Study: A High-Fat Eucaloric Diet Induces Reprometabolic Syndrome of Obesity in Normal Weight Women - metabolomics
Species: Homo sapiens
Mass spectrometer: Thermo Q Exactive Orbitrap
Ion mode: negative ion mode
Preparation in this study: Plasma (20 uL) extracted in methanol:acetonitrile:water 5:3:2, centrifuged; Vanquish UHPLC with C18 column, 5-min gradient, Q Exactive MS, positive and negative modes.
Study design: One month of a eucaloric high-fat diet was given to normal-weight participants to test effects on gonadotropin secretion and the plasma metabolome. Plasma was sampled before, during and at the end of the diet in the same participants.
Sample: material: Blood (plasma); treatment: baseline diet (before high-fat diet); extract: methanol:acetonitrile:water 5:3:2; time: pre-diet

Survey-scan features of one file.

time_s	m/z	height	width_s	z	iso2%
44	118.898	4.5e4	8	-	-
44	74.960	4.2e4	12	-	-
44	187.010	2.6e4	9	-	-
44	115.002	2.4e4	8	-	-
44	82.016	1.3e4	7	-	-
44	169.086	1.3e4	6	-	-
45	186.973	4.3e4	6	-	-
45	351.998	1.7e4	8	-	-
45	213.879	1.1e4	4	-	-
45	130.928	1.3e4	11	-	-
45	145.086	1.2e4	41	-	-
46	216.853	2.5e5	21	-	-
46	132.922	2.3e5	15	-	-
46	195.905	2.3e5	19	1	-
46	174.946	1.2e5	25	-	-
46	159.893	1.1e5	56	-	-
46	132.899	9.5e4	22	-	-
46	192.911	8.1e4	18	-	-
46	158.892	5.8e4	53	-	-
46	217.854	5.4e4	22	-	-
46	133.922	3.1e4	9	-	-
46	168.910	3.0e4	10	-	-
46	214.859	2.5e4	21	-	-
46	461.965	2.4e4	11	-	-
46	116.961	2.4e4	7	-	-
46	222.976	1.9e4	27	-	-
46	404.927	1.3e4	2	-	-
46	465.971	1.1e4	4	-	-
46	294.831	9.9e4	19	1	-
46	196.902	4.8e4	24	-	-
46	169.908	2.9e4	41	-	-
46	184.072	1.5e4	31	-	-
46	212.917	1.2e4	3	-	-
47	214.939	2.0e4	14	-	-
47	174.933	1.9e4	21	-	-
47	152.970	1.6e4	6	-	-
47	180.965	1.2e4	5	-	-
47	293.980	1.1e4	4	-	-
47	200.858	3.7e4	14	-	-
47	210.921	3.5e4	10	-	-
47	211.919	2.3e4	40	-	-
47	210.900	2.1e4	12	-	-
47	236.992	1.8e4	9	-	-
47	199.170	1.6e4	7	-	-
47	187.874	1.2e4	19	-	-
48	142.943	1.3e4	3	-	-
48	116.920	2.2e4	41	-	-
49	226.075	3.4e4	7	-	-
49	161.011	1.8e4	22	-	-
49	132.090	1.6e4	3	-	-
49	130.091	1.6e4	4	-	-
49	130.082	1.5e4	2	-	-
49	145.032	1.3e4	5	-	-
49	186.876	1.2e4	5	-	-
49	147.067	1.1e4	3	-	-
50	116.923	7.0e4	15	-	-
50	94.976	3.0e4	9	-	-
50	132.953	1.4e4	39	-	-
50	276.055	1.1e4	3	-	-
50	132.019	1.0e4	8	-	-
50	96.976	1.2e5	4	-	-
50	131.035	1.2e4	8	-	-
51	167.045	1.3e4	10	-	-
51	176.970	1.1e4	5	-	-
51	184.915	1.0e4	4	-	-
52	118.926	2.3e5	12	-	-
52	168.077	3.5e4	22	-	-
52	174.886	3.4e4	26	-	-
52	234.872	3.2e4	43	-	-
52	99.990	3.6e4	4	-	-
52	80.000	2.3e4	5	-	-
52	248.057	1.1e4	5	-	-
53	340.796	1.3e4	10	-	-
53	100.998	2.0e5	5	-	-
53	236.878	1.2e4	5	-	-
54	212.002	1.7e5	8	-	-
54	118.931	8.1e4	46	-	-
54	130.956	4.8e4	31	-	-
54	138.889	2.0e4	24	-	-
54	218.852	1.6e4	24	-	-
54	176.883	1.4e4	13	-	-
54	117.931	1.3e4	11	-	-
54	208.961	1.5e4	18	-	-
55	115.002	1.8e4	26	-	-
56	158.938	8.6e4	42	-	-
56	174.055	4.3e4	6	-	-
56	144.922	3.9e4	38	-	-
56	141.985	3.8e4	42	-	-
56	237.871	3.6e4	44	-	-
56	161.913	2.1e4	35	-	-
56	213.005	1.6e4	6	-	-
56	164.956	1.5e4	20	-	-
56	130.065	1.4e4	7	-	-
56	116.938	1.2e4	19	-	-
56	122.032	1.1e4	6	-	-
56	109.014	1.1e4	5	-	-
56	75.018	1.1e4	4	-	-
56	215.914	1.3e4	8	-	-
57	130.058	1.1e4	6	-	-
57	171.040	1.7e4	39	-	-
57	199.170	1.3e4	34	-	-
58	145.024	1.4e4	33	-	-
59	236.971	2.8e4	46	-	-
59	153.018	2.1e4	5	-	-
59	202.051	1.7e4	4	-	-
59	222.955	1.7e4	40	-	-
59	118.003	1.6e4	6	-	-
59	131.035	1.5e4	4	-	-
59	100.925	1.5e4	17	-	-
59	174.920	1.3e4	21	-	-
59	137.023	1.3e4	9	-	-
59	139.943	1.2e4	12	-	-
59	89.013	1.2e4	28	-	-
59	340.796	1.2e4	3	-	-
59	172.993	1.2e4	16	-	-
59	156.990	1.1e4	6	-	-
59	117.066	8.0e4	40	-	-
59	234.976	7.5e4	46	-	-
59	116.932	6.1e4	45	-	-
59	161.893	5.9e4	53	-	-
59	240.871	5.8e4	43	-	-
59	152.938	5.7e4	45	-	-
59	94.003	2.9e4	38	-	-
59	112.998	2.7e4	42	-	-
59	116.933	2.7e4	44	-	-
59	109.003	2.5e4	43	-	-
59	242.873	2.3e4	31	-	-
59	142.982	2.3e4	39	-	-
59	99.027	2.2e4	46	-	-
59	112.014	1.9e4	44	-	-
59	117.931	1.6e4	20	-	-
59	206.944	1.5e4	13	-	-
59	290.894	1.5e4	38	-	-
59	176.949	1.2e4	37	-	-
59	216.888	1.2e4	14	-	-
59	111.044	1.1e4	5	-	-
60	196.885	3.0e4	42	-	-
60	271.941	2.9e4	41	-	-
60	180.041	2.0e4	40	-	-
60	239.871	1.9e4	43	-	-
60	293.892	1.4e4	31	-	-
60	172.965	1.1e4	15	-	-
60	212.917	1.0e4	10	-	-
60	234.932	1.0e4	6	-	-
60	136.936	1.5e4	21	-	-
61	81.044	2.2e4	19	-	-
61	203.001	5.9e4	6	-	-
61	94.040	1.6e4	39	-	-
61	93.000	1.4e4	31	-	-
61	144.040	1.4e4	34	-	-
61	163.952	1.4e4	38	-	-
61	172.964	1.3e4	5	-	-
61	155.007	1.1e4	15	-	-
61	134.899	1.1e4	5	-	-
62	177.041	1.4e4	38	-	-
62	129.066	1.2e4	5	-	-
62	141.029	6.5e4	41	-	-
62	97.003	4.7e4	40	-	-
62	220.960	3.8e4	42	-	-
62	221.958	3.2e4	44	-	-
62	131.035	2.0e4	5	-	-
62	136.014	2.0e4	38	-	-
62	162.030	1.8e4	36	-	-
62	292.892	1.8e4	34	-	-
62	132.019	1.5e4	27	-	-
62	187.062	1.5e4	29	-	-
62	205.073	1.5e4	33	-	-
62	159.066	1.4e4	32	-	-
62	138.018	1.4e4	40	-	-
62	123.038	1.3e4	36	-	-
62	180.077	1.1e4	5	-	-
62	168.989	1.1e4	8	-	-
63	83.000	1.5e4	42	-	-
63	192.077	1.2e4	17	-	-
65	260.060	1.6e4	14	-	-
65	153.066	1.4e4	33	-	-
65	116.931	6.1e4	30	-	-
65	128.045	2.7e4	57	-	-
65	177.077	1.3e4	24	-	-
65	176.046	1.3e4	8	-	-
65	96.044	1.1e4	9	-	-
66	91.029	2.5e5	31	-	-
66	96.976	1.3e5	35	-	-
66	88.003	7.6e4	39	-	-
66	90.018	7.4e4	38	-	-
66	235.974	6.2e4	43	-	-
66	115.014	6.2e4	40	-	-
66	165.041	5.0e4	13	-	-
66	127.014	4.4e4	39	-	-
66	112.003	3.9e4	39	-	-
66	117.029	3.6e4	39	-	-
66	168.041	3.5e4	36	-	-
66	126.018	3.4e4	42	-	-
66	104.024	3.1e4	38	-	-
66	234.920	3.0e4	35	-	-
66	156.040	2.9e4	35	-	-
66	66.008	2.8e4	24	-	-
66	107.043	2.8e4	28	-	-
66	114.030	2.5e4	40	-	-
66	122.974	2.5e4	46	-	-
